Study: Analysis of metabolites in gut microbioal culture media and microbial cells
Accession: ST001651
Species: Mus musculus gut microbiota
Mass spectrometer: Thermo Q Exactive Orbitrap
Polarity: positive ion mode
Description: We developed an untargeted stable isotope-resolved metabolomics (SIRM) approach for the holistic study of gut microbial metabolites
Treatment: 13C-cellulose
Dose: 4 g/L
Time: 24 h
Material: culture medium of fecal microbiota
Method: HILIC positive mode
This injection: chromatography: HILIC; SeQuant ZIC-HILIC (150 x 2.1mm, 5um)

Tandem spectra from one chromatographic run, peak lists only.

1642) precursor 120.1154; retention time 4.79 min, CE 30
91.055 <99>
93.070 <352>
103.055 <999>
104.058 <77>

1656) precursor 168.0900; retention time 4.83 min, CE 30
103.055 <23>
120.081 <999>
121.084 <176>
131.049 <38>
166.086 <54>

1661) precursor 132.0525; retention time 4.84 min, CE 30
69.071 <21>
86.097 <999>
87.100 <61>
103.054 <59>

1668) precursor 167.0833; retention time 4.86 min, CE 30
120.081 <999>
121.084 <105>
131.049 <36>

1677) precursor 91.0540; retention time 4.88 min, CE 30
72.081 <999>
73.085 <77>
91.055 <247>

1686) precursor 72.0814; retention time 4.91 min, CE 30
55.055 <20>
57.058 <5>
70.066 <238>
72.081 <999>

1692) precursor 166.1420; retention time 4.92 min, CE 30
120.081 <999>
121.084 <94>
131.049 <34>
149.060 <21>

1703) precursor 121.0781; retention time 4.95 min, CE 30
91.055 <86>
93.070 <358>
103.054 <999>
104.058 <110>

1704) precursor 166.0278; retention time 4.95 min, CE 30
120.081 <999>
121.084 <88>
131.049 <37>
149.060 <22>

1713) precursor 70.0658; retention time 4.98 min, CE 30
68.050 <16>
70.066 <999>

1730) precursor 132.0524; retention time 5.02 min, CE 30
86.097 <999>
87.100 <67>
103.054 <49>

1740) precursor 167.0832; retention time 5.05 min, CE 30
120.081 <999>
121.084 <109>
131.049 <37>

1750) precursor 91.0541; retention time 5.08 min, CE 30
72.081 <999>
73.085 <78>
75.091 <21>
91.055 <224>

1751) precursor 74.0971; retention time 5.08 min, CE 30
55.055 <30>
72.081 <999>
74.097 <97>

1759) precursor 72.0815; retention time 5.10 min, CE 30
55.055 <28>
57.058 <5>
70.066 <34>
72.081 <999>

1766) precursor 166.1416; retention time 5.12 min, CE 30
120.081 <999>
121.084 <100>
131.049 <35>
149.060 <22>

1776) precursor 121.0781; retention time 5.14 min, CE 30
91.055 <68>
93.070 <327>
103.055 <999>
104.058 <76>

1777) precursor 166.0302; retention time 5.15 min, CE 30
120.081 <999>
121.084 <98>
131.049 <34>

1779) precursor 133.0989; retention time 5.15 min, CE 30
86.097 <999>
87.100 <68>

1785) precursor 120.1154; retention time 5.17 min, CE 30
91.055 <79>
93.070 <368>
103.054 <999>
104.058 <72>

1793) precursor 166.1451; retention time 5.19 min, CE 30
120.081 <999>
121.084 <96>
131.049 <39>
149.060 <22>

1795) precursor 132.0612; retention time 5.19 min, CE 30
86.097 <999>
87.100 <61>

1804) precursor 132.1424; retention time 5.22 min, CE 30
86.097 <999>
87.100 <63>

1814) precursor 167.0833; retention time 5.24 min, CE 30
120.081 <999>
121.084 <104>
131.049 <38>

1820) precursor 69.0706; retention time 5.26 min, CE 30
53.003 <999>
53.039 <128>
55.019 <39>
65.039 <22>
67.055 <160>
69.071 <394>

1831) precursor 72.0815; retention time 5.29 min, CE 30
55.055 <52>
57.058 <11>
70.066 <17>
72.081 <999>

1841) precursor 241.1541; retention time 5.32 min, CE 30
70.066 <24>
78.968 <33>
118.032 <235>
119.036 <107>
120.012 <28>
120.039 <999>
122.035 <36>
122.054 <147>
178.026 <109>
195.053 <40>
197.128 <45>
225.123 <24>
241.154 <576>

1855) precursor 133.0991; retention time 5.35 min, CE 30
86.097 <999>
87.100 <71>

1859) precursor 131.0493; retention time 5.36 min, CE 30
86.097 <999>

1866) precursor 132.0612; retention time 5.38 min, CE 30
86.097 <999>
87.100 <65>
